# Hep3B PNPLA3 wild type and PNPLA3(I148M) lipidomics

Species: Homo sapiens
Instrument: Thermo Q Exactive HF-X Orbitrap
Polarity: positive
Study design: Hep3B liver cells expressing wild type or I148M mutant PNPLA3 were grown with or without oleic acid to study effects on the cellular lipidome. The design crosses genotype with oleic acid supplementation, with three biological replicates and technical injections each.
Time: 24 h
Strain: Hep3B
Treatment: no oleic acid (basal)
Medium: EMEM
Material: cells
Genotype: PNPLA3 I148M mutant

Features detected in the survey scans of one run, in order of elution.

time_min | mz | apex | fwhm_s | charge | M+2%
8.93 | 866.5901 | 5.0e5 | 7 | 1 | -
8.95 | 702.5063 | 4.7e6 | 16 | 1 | -
8.95 | 900.5586 | 2.7e6 | 7 | 1 | 19
8.95 | 750.5635 | 1.4e6 | 10 | 1 | -
8.95 | 883.5331 | 7.2e5 | 8 | 1 | -
8.95 | 1496.0680 | 5.0e5 | 6 | 1 | 53
8.98 | 697.5250 | 5.7e6 | 8 | 1 | 9
8.98 | 878.5690 | 2.8e6 | 10 | 1 | 19
8.99 | 782.4966 | 2.0e6 | 7 | 1 | 13
9.02 | 352.2455 | 6.4e5 | 56 | - | -
9.10 | 764.5450 | 1.2e6 | 19 | 1 | -
9.10 | 772.5484 | 1.1e6 | 17 | 1 | -
9.10 | 674.6194 | 6.4e5 | 17 | - | -
9.12 | 657.5923 | 4.3e6 | 36 | 1 | 13
9.12 | 746.6617 | 1.7e6 | 36 | - | -
9.12 | 639.5822 | 1.1e6 | 31 | 1 | -
9.12 | 311.2577 | 9.2e5 | 18 | 1 | -
9.12 | 611.5030 | 7.1e5 | 6 | 1 | -
9.13 | 679.5765 | 1.0e6 | 18 | 1 | -
9.13 | 888.5593 | 8.8e5 | 6 | 1 | -
9.13 | 808.5128 | 6.5e5 | 12 | 1 | -
9.13 | 747.5163 | 5.0e5 | 18 | - | -
9.15 | 800.5188 | 2.0e6 | 13 | - | -
9.17 | 696.1572 | 5.8e5 | 14 | - | -
9.17 | 673.3688 | 5.7e5 | 15 | - | -
9.17 | 683.7033 | 5.7e5 | 15 | - | -
9.19 | 690.5058 | 2.0e6 | 42 | 1 | -
9.21 | 864.5742 | 1.4e6 | 9 | 1 | -
9.21 | 365.3048 | 5.7e5 | 11 | - | -
9.22 | 716.4632 | 1.2e6 | 13 | 1 | 26
9.22 | 739.5141 | 1.0e6 | 11 | - | -
9.22 | 637.6242 | 8.9e5 | 29 | - | -
9.22 | 707.0233 | 5.2e5 | 14 | - | -
9.24 | 814.5590 | 6.9e5 | 13 | - | -
9.25 | 750.5632 | 2.5e6 | 14 | 1 | -
9.25 | 683.6083 | 2.4e6 | 86 | - | -
9.25 | 758.4719 | 6.3e5 | 5 | - | -
9.26 | 824.5798 | 1.3e6 | 13 | 1 | -
9.28 | 800.5785 | 1.1e6 | 13 | 1 | -
9.28 | 659.5127 | 1.1e6 | 13 | 1 | -
9.28 | 841.5776 | 5.5e5 | 15 | - | -
9.34 | 826.5346 | 2.3e6 | 17 | 1 | -
9.34 | 788.5188 | 8.7e5 | 20 | - | -
9.36 | 1010.6621 | 9.9e5 | 8 | 1 | 27
9.36 | 710.0193 | 6.3e5 | 14 | - | -
9.37 | 699.0887 | 6.6e5 | 13 | - | -
9.37 | 634.4797 | 5.8e5 | 14 | 1 | -
9.39 | 704.4493 | 1.1e6 | 24 | 1 | -
9.43 | 883.5324 | 3.5e6 | 6 | 1 | 23
9.43 | 905.5151 | 1.6e6 | 6 | 1 | -
9.43 | 790.5567 | 1.4e6 | 11 | 1 | -
9.43 | 337.2733 | 9.8e5 | 14 | 1 | -
9.43 | 784.4872 | 8.7e5 | 7 | 1 | -
9.43 | 773.5317 | 6.5e5 | 11 | - | -
9.45 | 812.5220 | 1.6e6 | 6 | 1 | -
9.45 | 874.5564 | 1.0e6 | 8 | 1 | -
9.45 | 621.4868 | 8.1e5 | 7 | - | -
9.46 | 742.4779 | 1.3e6 | 24 | 1 | -
9.46 | 724.4912 | 1.1e6 | 8 | 1 | -
9.46 | 814.5316 | 8.7e5 | 13 | 1 | -
9.46 | 795.5508 | 8.1e5 | 17 | - | -
9.48 | 776.5193 | 6.1e6 | 13 | 1 | -
9.48 | 649.5184 | 3.0e6 | 10 | 1 | -
9.48 | 880.5848 | 2.5e6 | 11 | 1 | 18
9.48 | 931.5287 | 7.9e5 | 8 | - | -
9.49 | 662.4749 | 1.8e6 | 7 | 1 | 14
9.49 | 909.5472 | 1.3e6 | 8 | - | -
9.49 | 792.4917 | 6.2e5 | 14 | 1 | 107
9.51 | 926.5744 | 4.2e6 | 10 | 1 | 19
9.51 | 704.5945 | 1.1e6 | 23 | 1 | -
9.51 | 754.4573 | 6.2e5 | 5 | - | -
9.54 | 910.5523 | 7.4e5 | 14 | - | -
9.55 | 704.5791 | 1.0e6 | 22 | - | -
9.57 | 608.4642 | 2.3e6 | 14 | 1 | -
9.58 | 750.5063 | 4.2e6 | 7 | 1 | -
9.58 | 684.6114 | 1.1e6 | 80 | - | -
9.58 | 852.5748 | 9.3e5 | 5 | - | -
9.60 | 566.4177 | 4.0e6 | 7 | 1 | -
9.60 | 677.5588 | 2.9e6 | 13 | 1 | -
9.60 | 748.5505 | 1.6e6 | 35 | 1 | -
9.60 | 830.4961 | 9.8e5 | 9 | 1 | -
9.60 | 549.4865 | 8.9e5 | 6 | 1 | -
9.61 | 888.5579 | 5.8e5 | 6 | 1 | -
9.63 | 752.5767 | 8.7e5 | 19 | 1 | -
9.66 | 730.5968 | 1.7e6 | 14 | 1 | -
9.66 | 780.6179 | 1.4e6 | 6 | - | -
9.66 | 853.5590 | 1.1e6 | 9 | - | -
9.66 | 780.6368 | 9.5e5 | 6 | - | -
9.66 | 730.6368 | 5.1e5 | 15 | - | -
9.66 | 814.5600 | 5.0e5 | 5 | - | -
9.67 | 688.4908 | 4.2e6 | 8 | 1 | -
9.67 | 742.5375 | 3.4e6 | 41 | - | -
9.69 | 818.5074 | 9.5e5 | 12 | 1 | 54
9.70 | 768.4932 | 1.5e6 | 13 | 1 | 15
9.70 | 924.2683 | 1.1e6 | 5 | 1 | 54
9.70 | 736.5471 | 6.7e5 | 14 | - | -
9.70 | 734.5680 | 5.2e5 | 8 | 1 | -
9.72 | 731.4649 | 6.1e5 | 21 | - | -
9.72 | 774.2165 | 5.7e5 | 10 | - | -
9.72 | 786.9688 | 5.5e5 | 9 | - | -
9.73 | 736.3453 | 8.7e5 | 9 | - | -
9.73 | 724.7974 | 8.0e5 | 10 | - | -
9.73 | 1639.0798 | 4.9e5 | 4 | 1 | -
9.75 | 743.5405 | 1.6e6 | 41 | - | -
9.75 | 774.5698 | 1.4e6 | 23 | 1 | 52
9.75 | 1589.0629 | 7.1e5 | 7 | 1 | 74
9.75 | 663.6394 | 5.2e5 | 67 | - | -
9.76 | 881.5143 | 5.0e6 | 6 | 1 | 16
9.76 | 1040.6719 | 2.1e6 | 7 | 1 | -
9.76 | 798.5626 | 1.9e6 | 10 | 1 | -
9.76 | 1735.0830 | 1.3e6 | 4 | 1 | 66
9.76 | 897.4808 | 9.7e5 | 6 | 1 | -
9.76 | 903.4982 | 8.1e5 | 5 | 1 | -
9.76 | 1468.0371 | 5.3e5 | 8 | 1 | -
9.78 | 750.5635 | 4.4e6 | 11 | 1 | 14
9.78 | 716.5213 | 3.9e6 | 20 | 1 | -
9.78 | 788.5218 | 2.8e6 | 12 | 1 | -
9.78 | 721.5858 | 1.8e6 | 9 | 1 | -
9.78 | 1597.0320 | 1.2e6 | 4 | 1 | 55
9.78 | 713.5463 | 9.1e5 | 8 | - | -
9.78 | 313.2733 | 9.0e5 | 11 | - | -
9.78 | 822.5272 | 7.2e5 | 9 | - | -
9.78 | 784.5667 | 6.6e5 | 12 | - | -
9.78 | 523.4718 | 5.6e5 | 8 | - | -
9.78 | 1519.0543 | 5.5e5 | 6 | - | -
9.78 | 850.5980 | 5.1e5 | 21 | - | -
9.79 | 711.5403 | 6.4e6 | 12 | - | -
9.79 | 1249.7377 | 3.0e6 | 7 | 1 | 28
9.79 | 1244.7827 | 2.8e6 | 9 | 1 | 37
9.79 | 597.4873 | 2.4e6 | 7 | 1 | -
9.79 | 766.5944 | 1.4e6 | 20 | 1 | -
9.79 | 760.4862 | 1.2e6 | 8 | 1 | -
9.79 | 1761.1002 | 1.1e6 | 4 | 1 | -
9.79 | 760.5818 | 1.0e6 | 106 | 1 | -
9.79 | 708.5535 | 9.1e5 | 13 | - | -
9.79 | 325.2733 | 8.5e5 | 10 | - | -
9.81 | 858.5910 | 1.8e6 | 18 | 1 | -
9.81 | 1623.0484 | 9.8e5 | 5 | 1 | -
9.82 | 339.2890 | 2.2e6 | 16 | - | -
9.82 | 909.5378 | 8.9e5 | 9 | 1 | -
9.82 | 796.5113 | 5.4e5 | 15 | - | -
9.82 | 823.5469 | 5.0e5 | 9 | - | -
9.84 | 840.5737 | 2.0e6 | 12 | 1 | 21
9.84 | 816.5735 | 7.6e5 | 19 | - | -
9.85 | 712.5433 | 2.4e6 | 14 | - | -
9.85 | 923.4973 | 1.1e6 | 6 | 1 | -
9.85 | 387.2889 | 8.2e5 | 14 | - | -
9.85 | 1615.0793 | 6.1e5 | 7 | 1 | -
9.87 | 907.5302 | 5.0e6 | 9 | 1 | -
9.87 | 689.5010 | 1.3e6 | 9 | - | -
9.87 | 1787.1182 | 1.3e6 | 6 | 1 | 40
9.87 | 929.5121 | 1.0e6 | 7 | 1 | -
9.88 | 838.5563 | 6.6e5 | 8 | - | -
9.88 | 214.4969 | 6.3e5 | 9 | - | -
9.90 | 826.5940 | 1.0e6 | 32 | - | -
9.91 | 756.6167 | 5.7e5 | 8 | - | -
9.91 | 652.5382 | 5.0e5 | 8 | - | -
9.93 | 928.5910 | 1.3e6 | 10 | 1 | -
9.93 | 906.5938 | 5.0e5 | 11 | - | -
9.94 | 852.5578 | 1.8e6 | 9 | - | -
9.94 | 756.4886 | 1.1e6 | 14 | 1 | -
9.94 | 756.6342 | 7.5e5 | 8 | - | -
9.94 | 282.2789 | 5.3e5 | 21 | - | -
9.96 | 814.5360 | 1.4e6 | 8 | 1 | -
9.96 | 756.4755 | 1.1e6 | 14 | 1 | -
9.96 | 651.5347 | 8.3e5 | 10 | - | -
9.97 | 549.4872 | 5.7e6 | 10 | 1 | 10
9.97 | 806.4957 | 1.3e6 | 9 | 1 | -
9.97 | 720.4946 | 8.1e5 | 7 | - | -
9.97 | 800.5885 | 7.7e5 | 14 | 1 | -
9.97 | 571.4611 | 6.9e5 | 28 | - | -
9.97 | 762.5611 | 5.4e5 | 7 | - | -
9.99 | 719.5705 | 2.7e6 | 9 | 1 | -
9.99 | 721.5019 | 7.5e5 | 7 | - | -
9.99 | 602.5227 | 7.0e5 | 8 | - | -
9.99 | 794.5082 | 7.0e5 | 12 | - | -
9.99 | 743.4812 | 5.3e5 | 9 | - | -
10.00 | 878.5734 | 2.0e6 | 11 | - | -
10.00 | 730.4780 | 1.1e6 | 5 | - | -
10.00 | 861.5465 | 7.1e5 | 7 | 1 | -
10.02 | 722.5329 | 1.4e6 | 12 | - | -
10.02 | 704.5786 | 7.3e5 | 9 | - | -
10.03 | 747.5183 | 5.4e5 | 4 | - | -
10.05 | 722.5698 | 1.3e6 | 17 | - | -
10.05 | 573.4880 | 6.9e5 | 7 | 1 | -
10.06 | 601.5181 | 2.0e6 | 8 | - | -
10.06 | 787.9791 | 1.0e6 | 5 | - | -
10.06 | 938.5090 | 5.3e5 | 5 | - | -
10.08 | 750.5073 | 5.6e6 | 6 | 1 | -
10.08 | 409.7535 | 1.1e6 | 10 | - | -
10.08 | 832.5110 | 6.7e5 | 8 | - | -
10.09 | 715.5736 | 4.2e6 | 12 | 1 | 11
10.09 | 1536.1003 | 1.6e6 | 9 | - | -
10.09 | 803.0366 | 1.4e6 | 10 | - | -
10.09 | 870.5226 | 1.4e6 | 12 | 1 | -
10.09 | 1472.0675 | 6.3e5 | 6 | 1 | -
10.11 | 818.5085 | 5.3e6 | 13 | 1 | 24
10.11 | 791.5430 | 1.8e6 | 17 | 2 | -
10.11 | 1582.0807 | 1.7e6 | 10 | 1 | -
10.11 | 837.5440 | 1.4e6 | 10 | - | -
10.11 | 799.5284 | 1.3e6 | 9 | 2 | -
10.11 | 780.9701 | 1.3e6 | 9 | - | -
10.11 | 1510.0814 | 1.1e6 | 13 | - | -
10.11 | 1192.3084 | 1.1e6 | 7 | 2 | -
10.11 | 1181.3144 | 9.3e5 | 7 | 2 | -
10.11 | 798.5289 | 8.1e5 | 12 | - | -
10.11 | 686.5579 | 6.8e5 | 7 | - | -
10.11 | 703.5394 | 6.4e5 | 7 | - | -
10.11 | 757.5158 | 6.1e5 | 4 | - | -
10.11 | 689.5268 | 5.9e5 | 8 | - | -
10.11 | 577.5107 | 4.9e5 | 11 | - | -
10.12 | 774.2142 | 3.5e6 | 6 | - | -
10.12 | 786.9709 | 3.4e6 | 6 | - | -
10.12 | 824.5910 | 2.8e6 | 15 | 1 | -
10.12 | 787.9874 | 1.7e6 | 4 | - | -
10.12 | 1541.0515 | 9.4e5 | 14 | - | -
10.12 | 785.5638 | 7.6e5 | 10 | - | -
10.12 | 748.5111 | 7.4e5 | 8 | - | -
10.14 | 882.5984 | 4.0e6 | 10 | 1 | -
10.14 | 575.5031 | 2.6e6 | 28 | - | -
10.14 | 780.1539 | 1.5e6 | 8 | 1 | -
10.14 | 903.5762 | 1.5e6 | 6 | 1 | -
10.14 | 1498.0837 | 1.5e6 | 11 | 1 | -
10.14 | 1537.1026 | 1.4e6 | 14 | 1 | -
10.14 | 786.5606 | 1.1e6 | 10 | - | -
10.14 | 864.5074 | 1.0e6 | 12 | - | -
10.14 | 1484.0688 | 6.5e5 | 8 | - | -
10.14 | 302.7915 | 6.0e5 | 17 | - | -
10.15 | 836.5442 | 2.1e6 | 10 | - | -
10.15 | 780.4188 | 1.5e6 | 6 | - | -
10.15 | 1804.2246 | 1.1e6 | 5 | 1 | -
10.15 | 1511.0853 | 1.0e6 | 14 | 1 | -
10.15 | 410.2554 | 7.3e5 | 10 | - | -
10.17 | 780.6188 | 5.1e6 | 11 | 1 | -
10.17 | 1041.7026 | 4.5e6 | 9 | 1 | 27
10.17 | 1563.1111 | 2.0e6 | 9 | - | -
10.17 | 1193.8138 | 6.3e5 | 8 | - | -
10.18 | 1046.6581 | 3.5e6 | 10 | 1 | 29
10.18 | 1586.1146 | 3.4e6 | 11 | 1 | 58
10.18 | 520.5080 | 3.0e6 | 8 | 1 | -
10.18 | 1006.6685 | 2.6e6 | 8 | 1 | -
10.18 | 576.5064 | 1.2e6 | 27 | - | -
10.18 | 780.9447 | 1.1e6 | 5 | - | -
10.18 | 1540.0481 | 1.1e6 | 13 | - | -
10.18 | 1500.0931 | 8.3e5 | 19 | - | -
10.18 | 800.5292 | 7.7e5 | 12 | - | -
10.18 | 780.3957 | 7.5e5 | 12 | - | -
10.18 | 1556.0775 | 6.7e5 | 7 | - | -
10.18 | 731.5798 | 5.8e5 | 19 | - | -
10.20 | 775.2095 | 1.2e6 | 19 | - | -
10.20 | 799.9153 | 9.0e5 | 14 | - | -
10.20 | 201.6385 | 6.4e5 | 9 | - | -
10.20 | 201.6433 | 6.2e5 | 12 | - | -
10.20 | 1525.1016 | 6.1e5 | 5 | - | -
10.20 | 246.1010 | 5.6e5 | 14 | - | -
10.21 | 1612.1301 | 7.0e5 | 7 | - | -
10.21 | 816.0449 | 6.4e5 | 6 | - | -
10.21 | 805.0506 | 6.4e5 | 4 | - | -
10.23 | 914.5739 | 2.0e6 | 5 | - | -
10.23 | 637.5187 | 8.6e5 | 5 | - | -
10.23 | 719.5029 | 6.2e5 | 20 | - | -
10.24 | 844.5253 | 1.3e6 | 17 | - | -
10.24 | 845.5290 | 1.1e6 | 13 | 1 | -
10.24 | 890.5761 | 8.1e5 | 9 | - | -
10.25 | 1518.0513 | 4.7e6 | 8 | 1 | 60
10.25 | 786.5297 | 3.0e6 | 7 | 1 | -
10.25 | 850.6025 | 8.5e5 | 22 | - | -
10.25 | 730.5770 | 6.8e5 | 20 | - | -
10.25 | 524.5034 | 6.8e5 | 7 | - | -
10.25 | 1542.0511 | 5.8e5 | 4 | - | -
10.27 | 1476.0041 | 3.2e6 | 6 | 1 | 69
10.27 | 847.6012 | 2.7e6 | 6 | 1 | -
10.27 | 1456.0367 | 1.2e6 | 7 | 1 | 42
10.27 | 1468.0384 | 1.1e6 | 6 | 1 | -
10.27 | 1613.1379 | 9.0e5 | 6 | - | -
10.29 | 840.5753 | 5.4e6 | 7 | 1 | 22
10.29 | 570.5466 | 3.8e6 | 6 | 1 | -
10.29 | 385.2733 | 3.3e6 | 7 | 1 | -
10.29 | 1544.0685 | 3.2e6 | 12 | 1 | 57
10.29 | 760.4858 | 2.9e6 | 7 | 1 | -
10.29 | 341.3048 | 2.7e6 | 6 | - | -
10.29 | 664.5263 | 2.1e6 | 14 | 1 | -
10.29 | 823.5481 | 1.8e6 | 8 | 1 | -
10.29 | 367.3204 | 9.0e5 | 11 | - | -
10.29 | 744.4087 | 5.4e5 | 4 | - | -
10.30 | 1514.0477 | 8.8e5 | 7 | - | -
10.30 | 1524.0992 | 7.9e5 | 12 | - | -
10.31 | 1502.0209 | 3.3e6 | 6 | 1 | 47
10.31 | 767.5643 | 2.2e6 | 12 | - | -
10.31 | 866.5897 | 2.0e6 | 8 | 1 | -
10.31 | 1521.0711 | 1.6e6 | 14 | - | -
10.31 | 1494.0538 | 1.3e6 | 12 | 1 | 63
10.31 | 1482.0517 | 1.3e6 | 10 | - | -
10.31 | 862.6252 | 1.3e6 | 12 | - | -
10.31 | 676.4901 | 1.2e6 | 7 | 1 | -
10.31 | 645.4964 | 5.2e5 | 9 | - | -
10.33 | 282.2787 | 5.2e5 | 12 | - | -
10.34 | 313.2733 | 5.3e6 | 16 | 1 | -
10.34 | 730.6813 | 9.7e5 | 9 | - | -
10.36 | 766.5596 | 4.2e6 | 12 | - | -
10.36 | 861.5471 | 2.9e6 | 6 | 1 | 24
10.36 | 1570.0829 | 1.4e6 | 11 | 1 | 65
10.36 | 748.5482 | 1.3e6 | 18 | - | -
10.36 | 771.5167 | 7.2e5 | 13 | - | -
10.36 | 849.5563 | 6.5e5 | 11 | - | -
10.37 | 1528.0368 | 4.0e6 | 6 | 1 | 47
10.37 | 1483.0569 | 1.1e6 | 11 | 1 | -
10.37 | 883.5304 | 7.0e5 | 7 | 1 | -
10.37 | 1508.0646 | 6.2e5 | 7 | - | -
10.37 | 802.4719 | 6.2e5 | 6 | - | -
10.37 | 1551.0199 | 5.9e5 | 4 | - | -
10.37 | 452.3943 | 5.7e5 | 16 | - | -
10.37 | 746.6598 | 5.6e5 | 13 | - | -
10.39 | 786.4998 | 4.8e6 | 8 | 1 | 14
10.39 | 749.5310 | 3.1e6 | 11 | 1 | -
10.39 | 688.4903 | 1.6e6 | 7 | 1 | -
10.39 | 696.4960 | 1.3e6 | 9 | 1 | -
10.39 | 702.5353 | 1.3e6 | 56 | - | -
10.39 | 1522.0726 | 1.2e6 | 13 | - | -
10.39 | 1547.0804 | 1.0e6 | 12 | 1 | -
10.39 | 1625.0620 | 8.2e5 | 8 | 1 | -
10.39 | 756.4738 | 7.5e5 | 12 | - | -
10.40 | 758.3817 | 8.7e5 | 7 | - | -
10.40 | 770.7370 | 8.5e5 | 6 | - | -
10.40 | 724.1997 | 5.4e5 | 15 | - | -
10.42 | 702.6507 | 6.8e6 | 14 | - | -
10.42 | 822.5270 | 5.0e6 | 8 | 1 | -
10.42 | 1649.0619 | 1.1e6 | 4 | 1 | -
10.42 | 756.6341 | 9.8e5 | 11 | - | -
10.42 | 384.3256 | 7.4e5 | 20 | - | -
10.42 | 1539.0617 | 7.4e5 | 7 | 1 | 81
10.42 | 743.6757 | 6.5e5 | 10 | - | -
10.43 | 885.5482 | 7.0e6 | 5 | 1 | -
10.43 | 887.5618 | 3.2e6 | 9 | 1 | -
10.43 | 683.6086 | 2.5e6 | 17 | - | -
10.43 | 691.5735 | 1.1e6 | 11 | 1 | -
10.43 | 911.5606 | 6.7e5 | 7 | - | -
10.45 | 726.5061 | 6.5e6 | 7 | 1 | -
10.45 | 729.6608 | 4.9e6 | 13 | 1 | -
10.45 | 492.4768 | 3.3e6 | 7 | 1 | -
10.45 | 510.4877 | 2.2e6 | 7 | 1 | -
10.45 | 532.4697 | 1.7e6 | 6 | 1 | -
10.45 | 907.5309 | 1.7e6 | 6 | 1 | -
10.45 | 723.5739 | 1.1e6 | 11 | - | -
10.45 | 651.5344 | 1.0e6 | 10 | - | -
10.45 | 727.6696 | 9.5e5 | 14 | 1 | -
10.45 | 929.5942 | 8.5e5 | 8 | - | -
10.45 | 589.5190 | 7.4e5 | 10 | - | -
10.45 | 698.5549 | 5.9e5 | 6 | - | -
10.46 | 627.5338 | 6.2e6 | 10 | 1 | 11
10.46 | 862.6249 | 1.7e6 | 7 | 1 | -
10.46 | 1050.6940 | 9.0e5 | 7 | 1 | -
10.46 | 835.5891 | 7.5e5 | 12 | - | -
10.46 | 854.5668 | 7.3e5 | 12 | - | -
10.46 | 666.6023 | 6.9e5 | 20 | - | -
10.46 | 683.6557 | 6.2e5 | 17 | - | -
10.46 | 709.6909 | 5.7e5 | 8 | - | -
10.46 | 607.3910 | 5.5e5 | 12 | - | -
10.46 | 573.4880 | 5.4e5 | 8 | - | -
10.46 | 782.6519 | 5.3e5 | 7 | - | -
10.48 | 775.5474 | 6.5e6 | 13 | 1 | 14
10.48 | 707.6053 | 3.6e6 | 13 | 1 | -
10.48 | 702.5064 | 3.1e6 | 8 | - | -
10.48 | 816.5496 | 2.6e6 | 9 | 1 | -
10.48 | 797.5298 | 2.3e6 | 10 | 1 | -
10.48 | 734.5326 | 1.5e6 | 11 | 1 | -
10.48 | 690.5413 | 1.2e6 | 11 | - | -
10.48 | 731.6849 | 1.1e6 | 12 | - | -
10.48 | 909.5428 | 8.6e5 | 6 | 1 | -
10.48 | 884.6069 | 8.3e5 | 29 | - | -
10.48 | 647.6453 | 7.7e5 | 11 | - | -
10.48 | 716.5667 | 6.6e5 | 4 | - | -
10.48 | 468.3891 | 6.1e5 | 21 | - | -
10.49 | 772.5463 | 8.8e5 | 6 | - | -
10.49 | 227.0700 | 8.6e5 | 37 | - | -
10.49 | 386.3413 | 8.0e5 | 13 | - | -
10.49 | 724.6047 | 5.4e5 | 6 | - | -
10.51 | 755.5573 | 3.2e6 | 8 | - | -
10.51 | 928.5919 | 1.3e6 | 8 | - | -
10.52 | 858.5986 | 2.6e6 | 11 | - | -
10.52 | 791.5408 | 1.4e6 | 10 | - | -
10.52 | 667.6600 | 1.2e6 | 14 | - | -
10.52 | 699.6035 | 1.0e6 | 23 | - | -
10.52 | 740.5579 | 9.1e5 | 13 | - | -
10.52 | 762.6712 | 5.8e5 | 18 | - | -
10.52 | 722.5112 | 5.7e5 | 5 | - | -
10.52 | 691.5448 | 5.0e5 | 8 | - | -
10.55 | 1478.1134 | 1.4e6 | 8 | 1 | 63
10.55 | 246.1010 | 5.3e5 | 10 | - | -
10.57 | 741.5262 | 6.4e6 | 23 | 1 | -
10.57 | 1483.1183 | 1.3e6 | 9 | 1 | -
10.57 | 611.5023 | 1.1e6 | 6 | - | -
10.57 | 808.5087 | 8.1e5 | 10 | - | -
10.57 | 1501.1020 | 7.3e5 | 8 | - | -
10.58 | 748.5108 | 4.5e6 | 14 | 1 | -
10.58 | 873.5489 | 3.8e6 | 5 | 1 | -
10.58 | 703.6891 | 2.2e6 | 8 | - | -
10.58 | 916.5894 | 2.2e6 | 9 | 1 | -
10.58 | 895.5312 | 9.5e5 | 4 | - | -
10.60 | 703.4386 | 2.0e6 | 6 | - | -
